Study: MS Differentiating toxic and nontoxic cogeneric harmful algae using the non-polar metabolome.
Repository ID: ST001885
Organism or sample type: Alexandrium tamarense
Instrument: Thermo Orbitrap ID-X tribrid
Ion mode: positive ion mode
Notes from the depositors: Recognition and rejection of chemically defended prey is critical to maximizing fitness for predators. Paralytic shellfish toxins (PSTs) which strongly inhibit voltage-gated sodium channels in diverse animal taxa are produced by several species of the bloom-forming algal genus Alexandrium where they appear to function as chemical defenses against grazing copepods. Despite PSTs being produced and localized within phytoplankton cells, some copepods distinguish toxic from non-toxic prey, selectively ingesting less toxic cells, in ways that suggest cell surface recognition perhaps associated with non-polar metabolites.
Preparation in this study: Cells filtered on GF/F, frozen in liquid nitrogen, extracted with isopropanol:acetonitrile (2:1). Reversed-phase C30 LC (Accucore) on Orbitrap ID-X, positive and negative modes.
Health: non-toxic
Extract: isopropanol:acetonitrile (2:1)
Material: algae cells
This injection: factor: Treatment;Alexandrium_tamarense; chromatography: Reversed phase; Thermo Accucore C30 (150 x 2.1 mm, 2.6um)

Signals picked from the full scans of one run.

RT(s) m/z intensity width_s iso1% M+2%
457 995.789 1.3e6 4 - -
457 832.697 1.1e6 4 63 -
457 1665.394 9.3e5 6 100 57
457 866.781 8.3e5 4 64 -
457 1558.130 7.0e5 4 90 49
457 1715.413 6.2e5 8 - -
457 900.744 4.3e5 4 75 -
457 1108.854 3.9e5 6 92 -
457 863.653 3.5e5 6 - -
458 1717.426 1.1e6 3 - -
458 1722.382 7.8e5 4 112 68
458 1527.087 4.5e5 6 94 -
458 1742.431 4.0e5 8 - -
458 736.718 3.5e5 3 61 -
458 1767.444 1.2e6 3 133 89
458 922.777 9.4e5 3 - -
458 970.787 8.6e5 4 - -
458 1672.177 8.3e5 4 94 38
458 1459.169 7.8e5 4 115 57
458 1719.435 7.7e5 4 - -
458 913.668 6.8e5 4 - -
458 934.786 5.5e5 5 73 -
458 1489.216 3.5e5 3 95 57
459 1772.399 7.4e5 3 148 83
459 1817.461 6.5e5 3 135 101
459 949.805 6.1e5 4 - -
459 1822.415 5.9e5 3 84 -
459 1134.861 4.6e5 4 - -
459 965.682 4.1e5 4 68 -
459 1026.849 2.5e6 4 79 -
459 1515.232 1.1e6 3 92 57
459 971.789 8.9e5 5 - -
459 1455.033 8.7e5 4 110 59
459 914.672 6.8e5 4 - -
460 930.755 7.3e5 6 - -
460 778.692 6.7e5 4 53 -
460 1484.093 4.4e5 3 94 46
460 1458.077 3.8e5 5 137 55
460 1747.386 3.6e5 9 - -
460 751.562 3.4e5 4 - -
460 1075.773 3.2e5 3 80 -
461 1120.833 2.2e6 3 81 38
461 772.649 1.7e6 4 38 10
461 1132.854 1.4e6 7 68 -
461 1020.802 6.2e5 5 87 -
461 1692.414 4.8e5 9 - -
461 413.266 4.7e5 9 - -
461 1697.372 4.5e5 3 66 -
461 1525.421 7.8e5 3 109 -
461 1364.424 6.0e5 3 104 93
461 1610.025 3.5e5 3 - -
461 858.755 3.3e5 4 81 -
462 844.739 1.7e6 2 79 23
462 1620.337 6.7e5 2 94 -
462 1615.382 5.8e5 3 99 97
462 1646.353 5.6e5 2 106 62
462 837.637 5.2e5 2 - -
462 1643.407 3.9e5 8 - -
462 1573.150 3.9e5 4 - -
462 1572.124 2.1e6 4 117 65
462 854.724 1.0e6 12 - -
462 1673.372 8.0e5 2 - -
462 828.708 7.0e5 17 - -
462 1749.402 5.5e5 2 - -
462 891.784 4.6e5 2 - -
462 1694.430 4.1e5 3 77 -
462 464.373 3.8e5 9 - -
463 1697.052 1.8e6 4 99 80
463 1667.413 8.2e5 4 124 71
463 1743.442 7.3e5 6 104 88
463 1473.184 5.8e5 3 100 57
463 1725.394 3.2e5 6 - -
463 925.805 8.0e5 5 - -
463 972.801 7.4e5 3 - -
463 872.771 6.8e5 4 - -
463 950.729 5.6e5 8 - -
463 1827.440 4.9e5 5 - -
464 896.770 2.0e6 5 74 -
464 1717.429 1.5e6 3 100 100
464 959.781 1.1e6 2 - -
464 1845.489 1.0e6 4 92 88
464 960.802 1.0e6 6 - -
464 855.727 9.1e5 10 - -
464 924.801 8.4e5 5 - -
464 1794.463 8.2e5 4 76 57
464 1767.444 7.2e5 3 - -
464 991.697 4.9e5 6 75 -
464 1793.459 4.6e5 3 - -
464 903.763 4.1e5 3 - -
464 940.797 4.1e5 5 - -
464 974.817 2.4e6 4 73 -
464 997.794 1.8e6 4 - -
464 804.708 1.5e6 4 50 -
464 1028.864 1.4e6 5 98 -
464 1824.430 1.4e6 4 104 72
464 956.771 1.2e6 4 - -
464 1642.400 6.9e5 6 - -
464 1774.414 6.7e5 6 115 91
464 573.488 6.4e5 4 - -
465 173.448 1.1e6 7 - -
465 949.726 7.7e5 8 - -
465 1851.311 3.5e5 6 - -
466 810.755 2.9e6 4 62 18
466 946.776 2.5e6 7 - -
466 1919.506 2.3e6 3 124 107
466 1078.880 1.9e6 4 84 40
466 824.770 1.8e6 5 48 22
466 836.771 1.5e6 4 58 -
466 173.449 1.2e6 5 - -
466 1945.522 7.7e5 4 99 -
466 1435.157 7.3e5 6 - -
466 745.632 6.1e5 6 - -
466 961.805 5.8e5 6 - -
466 982.785 5.3e5 4 - -
466 746.635 5.2e5 2 - -
466 1009.797 5.0e5 3 - -
466 933.774 5.0e5 4 - -
466 1042.716 5.0e5 3 - -
466 1006.861 5.0e5 4 - -
466 1050.848 4.6e5 3 - -
466 992.845 4.1e5 4 - -
466 1024.833 1.9e6 4 52 -
466 1874.445 1.4e6 4 128 102
466 999.741 1.3e6 4 59 -
466 672.596 1.3e6 4 69 -
466 1895.506 1.1e6 4 122 -
466 880.739 1.0e6 8 62 -
466 1022.817 8.2e5 3 - -
466 957.774 8.0e5 4 - -
466 989.699 7.4e5 4 73 -
466 964.833 7.2e5 4 73 -
466 1924.461 6.7e5 3 144 108
466 830.724 6.3e5 17 - -
466 1146.848 6.2e5 4 76 -
466 902.760 4.8e5 5 - -
466 1682.062 4.1e5 4 - -
467 939.684 8.0e5 7 69 -
467 850.786 7.9e5 4 58 -
467 1010.817 6.5e5 5 97 -
467 932.770 5.2e5 13 - -
467 1041.713 4.8e5 2 - -
467 1204.948 4.4e5 2 - -
467 1332.983 4.2e5 3 - -
467 750.559 4.1e5 7 - -
467 623.503 4.0e5 4 - -
467 910.786 3.3e5 2 - -
467 1134.870 2.5e6 7 89 30
467 1472.093 1.4e6 5 122 73
467 1436.161 8.1e5 4 83 -
467 896.771 6.0e5 3 - -
467 986.817 4.5e5 6 99 -
467 1693.424 4.2e5 10 120 -
467 1110.870 3.9e5 3 99 -
468 1498.109 2.5e6 4 103 63
468 1421.039 4.3e5 4 84 -
468 1623.037 2.2e6 4 122 72
468 1597.022 1.2e6 4 101 74
468 1599.440 6.4e5 4 150 -
468 845.733 5.2e5 2 - -
468 1644.507 5.0e5 3 76 56
468 848.771 4.9e5 4 - -
468 1748.399 4.3e5 3 114 84
468 921.695 3.6e5 2 - -
468 1745.452 3.3e5 4 - -
469 820.739 2.0e6 3 53 18
469 1438.444 5.9e5 3 106 103
469 1139.825 5.0e5 4 - -
469 1568.386 5.0e5 3 - -
469 764.575 3.7e5 6 - -
469 1642.507 3.2e5 3 - -
469 847.679 1.2e6 4 65 -
469 493.408 7.5e5 6 19 -
469 436.342 5.2e5 6 35 -
469 871.759 3.2e5 3 - -
470 1025.757 9.2e5 3 85 32
470 1090.880 5.2e5 4 80 42
470 301.141 3.3e5 5 - -
471 413.266 9.2e5 4 25 -
471 1487.200 7.8e5 4 116 68
471 1046.817 7.2e5 4 57 -
471 1557.135 6.4e5 4 92 59
471 1161.889 5.7e5 11 - -
471 1104.896 3.8e5 3 73 -
471 448.327 3.4e5 8 - -
471 1586.161 2.2e6 4 113 59
471 857.743 6.4e5 11 31 -
471 905.779 4.8e5 4 - -
471 866.781 3.4e5 3 - -
472 922.777 2.3e6 3 - -
472 1148.864 1.8e6 3 99 41
472 906.755 1.7e6 5 66 -
472 975.741 1.6e6 4 72 28
472 925.726 1.3e6 3 72 26
472 1040.864 8.4e5 7 - -
472 1004.864 8.0e5 3 67 25
472 904.775 4.7e5 4 - -
472 1461.184 3.9e5 4 88 50
472 1642.247 3.6e5 3 110 51
472 849.694 2.9e6 6 57 19
472 1054.880 7.1e5 5 66 38
472 1160.885 6.2e5 13 - -
473 1072.833 1.0e6 4 89 -
473 684.650 3.4e5 2 63 -
473 873.774 7.7e5 5 - -
473 839.653 7.3e5 4 - -
473 891.666 5.8e5 6 - -
473 900.744 4.8e5 3 - -
474 1645.427 2.9e6 3 - -
474 1624.368 2.3e6 3 105 52
474 1136.885 1.3e6 8 92 -
474 173.449 8.3e5 8 - -
474 876.765 6.0e5 3 67 -
474 901.805 5.1e5 3 - -
474 936.801 3.3e5 7 - -
474 874.786 2.8e6 4 70 -
474 1674.384 2.8e6 4 106 60
474 912.802 2.3e6 4 62 -
474 847.749 2.2e6 4 51 -
474 922.786 2.0e6 2 81 -
474 1700.399 1.3e6 5 122 90
474 523.472 1.2e6 4 - -
474 856.739 1.1e6 9 - -
474 860.771 1.1e6 5 59 -
474 859.750 1.0e6 3 79 -
474 545.457 9.1e5 4 40 -
474 1650.384 8.7e5 4 111 65
474 1659.082 6.7e5 4 112 95
474 801.696 4.7e5 3 - -
475 1513.462 1.0e6 3 93 78
475 1643.413 8.9e5 3 124 -
475 524.475 8.6e5 3 - -
475 1693.428 7.5e5 3 124 -
475 573.488 7.0e5 4 - -
475 1750.414 7.0e5 4 130 80
475 910.786 6.8e5 4 - -
475 909.766 6.3e5 5 - -
475 951.821 5.3e5 4 - -
475 549.488 5.2e5 4 - -
475 926.781 4.9e5 4 - -
475 783.678 3.8e5 3 - -
475 900.713 2.2e6 7 38 -
475 926.817 1.2e6 5 75 -
475 173.448 1.2e6 7 - -
475 1724.399 9.2e5 4 141 -
475 780.708 5.8e5 6 55 -
476 925.805 1.2e6 4 - -
476 889.669 8.6e5 4 49 -
476 537.441 5.6e5 6 - -
476 941.682 5.3e5 6 - -
476 1851.312 3.9e5 6 - -
477 897.774 2.8e6 4 21 -
477 536.438 1.4e6 8 48 27
477 1748.473 1.1e6 6 - -
477 1771.475 1.1e6 7 157 -
477 1501.216 1.0e6 4 115 52
477 1112.885 8.5e5 4 48 -
477 754.692 7.0e5 4 - -
477 1719.524 6.7e5 3 71 -
477 911.789 4.5e5 5 - -
477 1725.475 4.3e5 4 - -
477 1600.176 2.4e6 4 123 53
477 847.758 1.5e6 2 - -
477 876.712 1.5e6 2 63 -
477 1726.411 1.0e6 6 99 73
477 1673.455 9.1e5 3 122 -
477 954.791 8.8e5 4 - -
477 464.373 3.2e5 10 - -
478 996.801 3.1e6 5 68 23
478 766.650 2.4e6 4 70 -
478 955.794 1.1e6 3 - -
478 1776.431 7.2e5 4 116 -
478 764.749 3.3e5 3 - -
478 876.713 2.8e6 7 34 8
478 898.786 2.1e6 7 57 22
478 976.833 9.9e5 4 57 -
478 1031.883 8.6e5 3 - -
478 686.612 8.6e5 4 35 -
478 1174.880 6.8e5 4 98 -
478 1797.492 5.6e5 3 124 81
478 1802.446 3.4e5 2 - -
479 1823.507 1.2e6 4 146 -
479 1828.463 7.0e5 3 148 100
479 1030.880 6.7e5 4 - -
479 962.817 5.5e5 4 74 -
479 973.797 4.4e5 4 - -
479 1016.864 9.9e5 4 76 -
479 1187.904 9.8e5 7 - -
479 941.699 8.6e5 4 87 -
479 1778.443 7.9e5 6 107 64
479 806.724 7.5e5 7 - -
479 1850.255 6.3e5 4 113 84
479 993.713 5.4e5 3 51 -
479 1040.864 3.4e5 4 77 -
480 951.741 8.8e5 4 - -
480 932.770 4.7e5 4 77 -
480 945.774 4.3e5 4 - -
480 975.741 3.9e5 4 83 -
480 1162.901 1.3e6 6 84 29
480 750.559 4.4e5 8 - -
481 902.760 1.0e6 4 75 -
481 1778.234 6.6e5 4 146 89
481 807.727 3.8e5 7 - -
482 1186.901 1.3e6 8 - -
482 1138.901 1.2e6 7 - -
482 413.266 6.2e5 9 - -
482 1753.433 4.5e5 8 - -
482 1114.900 4.4e5 8 - -
482 1143.856 3.2e5 7 - -
482 901.725 5.4e5 2 74 17
482 966.848 4.6e5 5 - -
482 891.684 3.6e5 7 - -
483 1702.414 6.0e5 4 118 71
483 1676.400 5.2e5 4 119 66
483 900.802 4.8e5 4 59 -
483 865.669 4.4e5 4 76 -
483 886.786 4.2e5 3 51 -
483 448.327 3.7e5 16 - -
483 1144.860 3.7e5 6 - -
483 1194.875 3.4e5 7 63 -
483 1022.817 1.2e6 4 65 33
483 873.774 8.8e5 4 - -
483 1139.904 8.5e5 9 53 -
483 1697.460 6.1e5 4 137 70
483 821.741 5.4e5 2 - -
483 967.852 4.8e5 4 - -
483 1115.904 4.6e5 4 - -
483 1671.444 4.4e5 4 - -
483 1586.481 3.9e5 3 130 -
484 908.771 1.6e6 5 61 -
484 1188.916 1.3e6 9 87 -
484 906.791 9.5e5 4 82 29
484 899.710 9.4e5 4 65 -
484 858.755 8.1e5 7 66 21
484 1205.851 7.4e5 4 93 61
484 1748.479 5.9e5 7 - -
484 949.805 5.7e5 2 - -
484 856.739 5.1e5 4 67 -
484 1285.993 3.9e5 3 - -
484 1270.974 3.9e5 4 105 75
484 961.762 3.7e5 4 - -
484 1626.056 3.2e5 3 160 -
484 956.807 2.2e6 4 74 31
484 964.833 1.1e6 4 77 -
484 978.849 9.1e5 4 67 -
484 852.765 3.3e5 3 64 -
485 1720.467 2.0e6 4 164 -
485 1627.388 5.4e5 3 54 -
485 1621.429 5.2e5 4 149 -
485 1164.917 3.9e5 12 96 -
485 797.733 2.3e6 4 13 -
485 832.739 2.3e6 5 60 -
485 948.793 2.3e6 4 23 -
485 1749.479 9.6e5 5 65 52
485 952.745 5.7e5 4 - -
485 815.653 3.9e5 3 70 -
486 822.755 2.9e6 3 - -
486 882.755 2.5e6 4 58 17
486 1545.398 1.6e6 3 110 66
486 1550.353 1.3e6 3 124 67
486 1571.414 1.1e6 4 124 82
486 1576.369 1.0e6 3 101 55
486 850.786 7.1e5 4 54 -
486 1519.382 6.4e5 2 115 47
486 822.743 5.8e5 2 - -
486 836.771 4.8e5 3 63 -
486 1524.338 4.6e5 3 118 -
486 549.488 4.1e5 4 44 -
486 798.736 3.8e5 3 - -
486 824.761 3.5e5 4 64 -
486 867.667 3.2e5 3 - -
486 495.441 4.5e5 3 - -
486 824.771 4.2e5 4 53 -
487 1602.383 3.9e5 3 84 -
488 1456.257 1.1e6 2 110 39
488 1482.273 1.0e6 3 102 59
488 1597.428 5.5e5 5 103 70
488 1451.302 2.0e6 3 92 44
488 1477.317 1.8e6 3 109 61
488 685.596 7.2e5 2 - -
488 928.776 6.4e5 3 38 -
489 173.449 8.8e5 2 - -
489 1534.304 7.0e5 7 - -
489 862.786 3.8e5 5 48 -
489 1682.413 4.1e5 3 - -
489 1630.405 3.2e5 6 - -
490 1529.348 2.3e6 3 79 54
490 1074.848 2.1e6 4 81 28
490 1090.904 1.4e6 4 68 31
490 1623.444 1.3e6 3 77 54
490 741.654 1.1e6 4 74 -
490 876.802 8.6e5 3 48 -
490 1649.459 7.1e5 3 95 56
490 714.643 6.9e5 6 53 -
490 1732.430 5.9e5 3 - -
490 413.308 4.7e5 3 - -
490 361.222 4.4e5 6 - -
490 773.570 4.3e5 3 - -
490 1096.863 4.2e5 6 - -
490 705.931 3.7e5 4 - -
490 1731.425 3.3e5 3 - -
